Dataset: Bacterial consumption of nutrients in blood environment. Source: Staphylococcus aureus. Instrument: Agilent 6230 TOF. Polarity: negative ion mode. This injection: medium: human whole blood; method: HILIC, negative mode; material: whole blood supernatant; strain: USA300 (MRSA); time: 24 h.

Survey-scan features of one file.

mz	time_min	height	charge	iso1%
522.831	17.57	9.1e3	-	-
354.920	17.57	8.8e3	-	-
414.890	17.57	8.1e3	-	-
294.899	17.58	8.8e3	-	-
216.935	17.60	1.2e4	-	-
358.909	17.62	6.7e3	-	-
352.915	17.63	7.9e3	-	-
532.835	17.63	6.9e3	-	-
211.958	17.65	9.7e3	-	-
160.973	17.65	9.6e3	-	-
335.927	17.65	7.2e3	-	-
544.835	17.65	5.9e3	-	-
346.905	17.67	1.3e4	-	-
374.906	17.67	7.6e3	-	-
289.937	17.68	7.8e3	-	-
315.925	17.68	6.6e3	-	-
268.973	17.70	6.7e3	-	-
443.900	17.70	6.0e3	-	-
344.989	17.70	5.9e3	-	-
290.929	17.72	9.1e3	-	-
462.849	17.72	7.7e3	-	-
484.873	17.72	7.5e3	-	-
236.951	17.72	7.4e3	-	-
454.859	17.72	7.0e3	-	-
514.841	17.72	6.2e3	-	-
430.869	17.73	1.2e4	-	-
209.953	17.75	1.7e4	-	-
90.135	17.75	1.4e4	-	-
422.858	17.77	7.2e3	-	-
466.872	17.78	7.3e3	-	-
534.853	17.78	7.0e3	-	-
206.959	17.78	6.7e3	-	-
524.828	17.78	6.6e3	-	-
212.955	17.82	1.4e4	-	-
289.942	17.82	9.0e3	-	-
322.920	17.82	7.9e3	-	-
336.923	17.82	6.3e3	-	-
294.902	17.83	9.2e3	-	-
195.935	17.83	7.6e3	-	-
221.959	17.83	7.1e3	-	-
464.847	17.83	7.0e3	-	-
217.018	17.83	6.9e3	-	-
466.866	17.83	6.7e3	-	-
360.985	17.83	6.0e3	-	-
155.005	17.85	2.7e4	-	-
374.908	17.85	8.2e3	-	-
250.962	17.87	1.1e4	-	-
240.931	17.88	1.2e4	-	-
352.911	17.88	7.5e3	-	-
214.025	17.88	6.4e3	-	-
528.838	17.88	6.1e3	-	-
362.887	17.90	1.7e4	-	-
534.863	17.90	7.7e3	-	-
530.828	17.90	7.4e3	-	-
500.850	17.90	6.8e3	-	-
111.862	17.92	1.1e4	-	-
196.948	17.93	1.2e4	-	-
460.864	17.93	7.5e3	-	-
505.880	17.93	6.9e3	-	-
326.907	17.93	6.0e3	-	-
454.866	17.95	7.9e3	-	-
236.944	17.95	6.2e3	-	-
498.838	17.97	6.4e3	-	-
335.932	17.98	7.8e3	-	-
391.906	17.98	5.8e3	-	-
398.903	18.00	9.2e3	-	-
195.939	18.00	7.9e3	-	-
190.933	18.00	6.9e3	-	-
400.895	18.02	5.8e3	-	-
362.883	18.03	1.7e4	1	23
396.912	18.03	1.1e4	-	-
470.871	18.03	7.2e3	-	-
290.935	18.05	1.0e4	-	-
1038.003	18.05	9.4e3	-	-
284.944	18.05	8.4e3	-	-
211.956	18.07	9.9e3	-	-
175.963	18.07	7.5e3	-	-
424.887	18.08	6.7e3	-	-
1021.632	18.10	1.2e4	-	-
222.951	18.12	6.4e3	-	-
344.986	18.12	5.8e3	-	-
456.878	18.15	8.1e3	-	-
335.928	18.15	7.7e3	-	-
524.826	18.15	6.7e3	-	-
290.933	18.17	1.1e4	-	-
414.887	18.17	8.3e3	-	-
214.025	18.17	7.7e3	-	-
252.930	18.17	7.0e3	-	-
538.821	18.18	5.8e3	-	-
209.969	18.20	1.7e4	-	-
289.938	18.20	8.9e3	-	-
294.902	18.20	8.9e3	-	-
336.920	18.20	6.7e3	-	-
299.934	18.20	6.5e3	-	-
460.868	18.20	6.3e3	-	-
90.131	18.22	1.4e4	-	-
111.864	18.22	1.2e4	-	-
195.937	18.22	7.5e3	-	-
424.882	18.22	6.5e3	-	-
209.933	18.23	1.9e4	-	-
258.922	18.25	1.0e4	-	-
446.874	18.25	7.1e3	-	-
473.886	18.27	6.1e3	-	-
246.940	18.27	6.0e3	-	-
438.880	18.28	1.1e4	-	-
299.934	18.28	6.6e3	-	-
516.838	18.28	6.6e3	-	-
464.841	18.28	6.1e3	-	-
1021.647	18.30	1.2e4	-	-
456.887	18.30	9.0e3	-	-
354.917	18.32	9.5e3	-	-
294.899	18.32	8.7e3	-	-
352.919	18.32	8.2e3	-	-
190.933	18.33	6.2e3	-	-
90.139	18.35	1.4e4	-	-
211.958	18.35	1.0e4	-	-
506.867	18.35	9.5e3	-	-
444.884	18.35	7.9e3	-	-
443.900	18.35	6.6e3	-	-
354.923	18.37	8.3e3	-	-
454.860	18.37	8.1e3	1	41
217.017	18.37	6.8e3	-	-
294.946	18.38	7.6e3	-	-
338.901	18.38	7.2e3	-	-
236.945	18.38	6.1e3	-	-
128.971	18.40	1.7e4	-	-
198.964	18.40	8.5e3	-	-
424.888	18.40	6.7e3	-	-
514.838	18.40	5.8e3	-	-
312.905	18.42	8.3e3	-	-
91.602	18.42	6.8e3	-	-
468.863	18.42	6.1e3	-	-
284.942	18.43	8.1e3	-	-
216.933	18.45	1.5e4	-	-
368.899	18.45	1.3e4	-	-
290.937	18.45	9.9e3	-	-
474.883	18.48	9.1e3	-	-
470.873	18.48	8.8e3	-	-
436.875	18.50	7.2e3	-	-
1023.554	18.50	5.8e3	-	-
209.933	18.52	2.1e4	-	-
190.932	18.52	7.1e3	-	-
473.891	18.52	6.8e3	-	-
396.911	18.55	9.6e3	-	-
195.937	18.55	8.8e3	-	-
252.931	18.55	7.0e3	-	-
352.919	18.57	9.0e3	-	-
206.960	18.57	8.1e3	-	-
360.891	18.57	7.9e3	-	-
524.823	18.57	6.1e3	-	-
508.850	18.57	5.8e3	-	-
1021.614	18.58	1.1e4	-	-
354.925	18.60	8.6e3	-	-
258.922	18.60	8.0e3	-	-
175.965	18.60	7.4e3	-	-
358.906	18.60	6.7e3	-	-
222.950	18.62	6.4e3	-	-
424.884	18.63	6.4e3	-	-
211.955	18.65	9.9e3	-	-
506.863	18.67	9.5e3	-	-
414.887	18.67	9.1e3	-	-
444.886	18.67	8.3e3	-	-
424.890	18.67	6.9e3	-	-
206.962	18.67	6.6e3	-	-
268.974	18.67	6.5e3	-	-
436.879	18.68	7.7e3	-	-
234.916	18.70	9.2e3	-	-
506.868	18.72	9.4e3	-	-
284.947	18.72	8.2e3	-	-
468.863	18.72	5.9e3	-	-
352.913	18.73	9.4e3	-	-
268.957	18.73	6.9e3	-	-
528.835	18.73	6.2e3	-	-
212.952	18.75	1.1e4	-	-
168.981	18.75	1.0e4	-	-
336.923	18.75	6.4e3	-	-
289.941	18.77	9.7e3	-	-
250.958	18.78	7.5e3	-	-
284.943	18.80	8.9e3	-	-
322.916	18.80	6.0e3	-	-
1037.996	18.82	9.9e3	-	-
396.913	18.82	9.8e3	-	-
209.969	18.83	1.9e4	-	-
209.933	18.85	2.0e4	-	-
414.885	18.85	8.1e3	-	-
424.889	18.85	6.4e3	-	-
440.877	18.87	9.5e3	-	-
312.905	18.87	8.7e3	-	-
190.937	18.87	6.1e3	-	-
486.869	18.88	8.6e3	-	-
452.858	18.88	7.8e3	1	42
582.838	18.88	6.9e3	-	-
195.936	18.90	7.2e3	-	-
524.822	18.90	6.3e3	-	-
338.901	18.92	6.8e3	-	-
1038.023	18.92	6.6e3	-	-
420.858	18.92	5.8e3	-	-
1035.805	18.93	8.5e3	-	-
252.928	18.95	6.8e3	-	-
360.886	18.97	7.6e3	-	-
473.893	18.97	7.0e3	-	-
446.876	18.97	6.9e3	-	-
336.920	18.97	6.4e3	-	-
470.871	19.00	8.1e3	-	-
198.965	19.00	7.2e3	-	-
414.887	19.02	8.1e3	-	-
209.968	19.03	1.8e4	-	-
484.870	19.03	8.2e3	-	-
443.897	19.03	6.0e3	-	-
111.872	19.05	1.1e4	-	-
211.959	19.05	9.9e3	-	-
289.940	19.05	9.1e3	-	-
446.872	19.05	7.3e3	-	-
336.927	19.05	7.1e3	-	-
155.008	19.07	2.4e4	-	-
318.933	19.08	1.0e4	-	-
195.939	19.08	9.1e3	-	-
448.856	19.08	6.0e3	-	-
211.955	19.10	8.9e3	-	-
196.942	19.12	1.3e4	-	-
454.866	19.12	8.5e3	-	-
276.923	19.12	7.8e3	-	-
424.889	19.13	6.3e3	-	-
63.984	19.13	6.0e3	-	-
1021.645	19.15	1.2e4	-	-
306.925	19.15	7.6e3	-	-
175.965	19.15	7.0e3	-	-
424.881	19.17	6.4e3	-	-
498.842	19.17	6.1e3	-	-
284.944	19.18	9.7e3	-	-
444.888	19.18	8.2e3	-	-
289.936	19.18	8.0e3	-	-
470.868	19.18	8.0e3	-	-
466.872	19.18	7.6e3	-	-
452.861	19.18	7.4e3	-	-
200.938	19.18	6.0e3	-	-
354.917	19.20	8.4e3	-	-
148.951	19.23	1.0e4	-	-
473.891	19.23	7.8e3	-	-
436.873	19.23	7.4e3	1	41
237.952	19.23	6.1e3	-	-
582.847	19.25	8.0e3	-	-
500.854	19.25	7.4e3	-	-
190.933	19.25	6.9e3	-	-
111.864	19.27	1.2e4	-	-
490.880	19.27	1.1e4	-	-
354.924	19.27	9.4e3	-	-
212.958	19.28	1.3e4	-	-
1022.538	19.28	7.9e3	-	-
534.860	19.30	8.9e3	-	-
352.915	19.30	8.8e3	-	-
195.935	19.30	8.8e3	-	-
530.829	19.30	7.9e3	-	-
338.906	19.30	6.1e3	-	-
209.954	19.32	1.8e4	-	-
116.952	19.32	7.1e3	-	-
407.900	19.32	6.1e3	-	-
482.848	19.32	6.0e3	-	-
318.936	19.33	9.7e3	-	-
398.903	19.35	8.1e3	-	-
258.921	19.37	9.4e3	-	-
318.932	19.40	1.0e4	-	-
236.946	19.40	7.3e3	-	-
454.866	19.40	7.2e3	-	-
209.933	19.42	2.1e4	-	-
440.880	19.42	8.4e3	-	-
362.882	19.43	1.5e4	-	-
196.944	19.43	1.3e4	-	-
470.873	19.43	9.2e3	-	-
1038.008	19.45	8.5e3	-	-
528.842	19.45	7.2e3	-	-
217.019	19.47	7.8e3	-	-
209.969	19.48	1.8e4	-	-
212.954	19.48	1.4e4	-	-
265.947	19.48	5.9e3	-	-
490.876	19.52	8.7e3	-	-
460.865	19.52	7.6e3	-	-
177.945	19.53	8.0e3	-	-
222.948	19.53	7.0e3	-	-
252.927	19.53	6.4e3	-	-
306.925	19.55	8.9e3	-	-
444.883	19.55	8.3e3	-	-
206.960	19.55	7.4e3	-	-
424.889	19.55	6.9e3	-	-
231.955	19.55	5.9e3	-	-
354.921	19.57	9.0e3	-	-
276.926	19.57	7.6e3	-	-
360.892	19.57	7.6e3	-	-
195.935	19.60	8.9e3	-	-
116.956	19.60	8.0e3	-	-
582.844	19.60	7.7e3	-	-
344.911	19.60	5.8e3	-	-
111.863	19.62	1.2e4	-	-
294.901	19.62	9.7e3	-	-
336.922	19.62	6.6e3	-	-
344.989	19.62	5.9e3	-	-
335.925	19.63	7.3e3	-	-
443.896	19.63	6.0e3	-	-
448.862	19.65	6.7e3	-	-
212.957	19.67	1.5e4	-	-
338.901	19.67	6.9e3	-	-
175.963	19.67	6.5e3	-	-
196.941	19.68	1.4e4	-	-
160.974	19.68	9.4e3	-	-
190.932	19.68	5.8e3	-	-
346.908	19.70	1.4e4	-	-
240.931	19.70	1.3e4	-	-
414.888	19.70	9.4e3	-	-
236.946	19.70	7.0e3	-	-
524.830	19.70	7.0e3	-	-
544.831	19.70	6.5e3	-	-
98.969	19.73	9.6e3	-	-
474.885	19.73	9.2e3	-	-
446.869	19.73	7.5e3	-	-
514.842	19.73	6.3e3	-	-
362.882	19.75	1.7e4	-	-
290.932	19.75	1.1e4	-	-
486.866	19.75	8.3e3	-	-
398.904	19.75	7.2e3	-	-
468.867	19.75	6.3e3	-	-
454.863	19.77	8.0e3	-	-
322.922	19.77	7.0e3	-	-
211.958	19.78	1.1e4	-	-
250.959	19.78	9.2e3	-	-
268.971	19.78	6.0e3	-	-
155.004	19.82	2.5e4	-	-
552.851	19.82	6.1e3	-	-
522.830	19.83	9.8e3	-	-
294.900	19.85	1.0e4	-	-
1038.003	19.85	9.4e3	-	-
294.945	19.85	6.8e3	-	-
311.908	19.85	5.9e3	-	-
582.840	19.87	7.6e3	-	-
473.892	19.88	7.0e3	-	-
516.834	19.90	6.3e3	-	-
420.863	19.92	6.0e3	-	-
424.889	19.93	7.3e3	-	-
498.836	19.93	6.4e3	-	-
391.906	19.93	6.4e3	-	-
358.907	19.93	6.3e3	-	-
299.934	19.93	6.2e3	-	-
91.627	19.95	7.1e3	-	-
200.942	19.97	5.8e3	-	-
318.933	20.00	1.1e4	-	-
222.952	20.00	7.7e3	-	-
175.965	20.00	7.2e3	-	-
628.832	20.00	6.3e3	-	-
258.921	20.02	9.6e3	-	-
335.931	20.02	8.4e3	-	-
360.891	20.02	7.9e3	-	-
460.865	20.02	7.2e3	-	-
290.998	20.05	8.5e3	-	-
252.927	20.05	7.6e3	-	-
90.138	20.07	1.4e4	-	-
128.973	20.08	1.6e4	-	-
352.917	20.08	8.7e3	-	-
198.963	20.08	8.2e3	-	-
155.004	20.10	2.6e4	-	-
236.947	20.10	9.0e3	-	-
250.958	20.10	7.5e3	-	-
336.925	20.10	7.4e3	-	-
413.910	20.10	5.8e3	-	-
456.886	20.12	9.5e3	-	-
196.944	20.13	1.3e4	-	-
195.939	20.13	9.2e3	-	-
276.922	20.13	8.7e3	-	-
466.872	20.13	7.1e3	-	-
209.933	20.15	2.0e4	-	-
474.878	20.15	7.0e3	-	-
552.857	20.15	5.9e3	-	-
257.949	20.15	5.8e3	-	-
90.134	20.17	1.5e4	-	-
564.829	20.17	6.2e3	-	-
1038.003	20.20	9.2e3	-	-
338.900	20.20	7.8e3	-	-
422.859	20.20	7.7e3	-	-
234.919	20.27	9.2e3	-	-
289.938	20.27	8.8e3	-	-
122.975	20.27	6.8e3	-	-
212.955	20.28	1.5e4	-	-
318.936	20.28	1.0e4	-	-
590.802	20.28	6.0e3	-	-
462.847	20.30	9.1e3	-	-
195.936	20.32	8.7e3	-	-
294.947	20.33	8.0e3	-	-
306.928	20.33	5.8e3	-	-
217.019	20.35	7.3e3	-	-
468.864	20.35	6.0e3	-	-
205.961	20.35	5.8e3	-	-
148.951	20.37	9.1e3	-	-
268.974	20.37	6.3e3	-	-
173.957	20.37	6.0e3	-	-
90.135	20.38	1.4e4	-	-
544.826	20.38	6.0e3	-	-
514.840	20.38	5.8e3	-	-
522.828	20.40	1.0e4	-	-
484.870	20.40	7.2e3	-	-
206.960	20.40	6.8e3	-	-
111.869	20.42	1.2e4	-	-
444.886	20.42	8.7e3	-	-
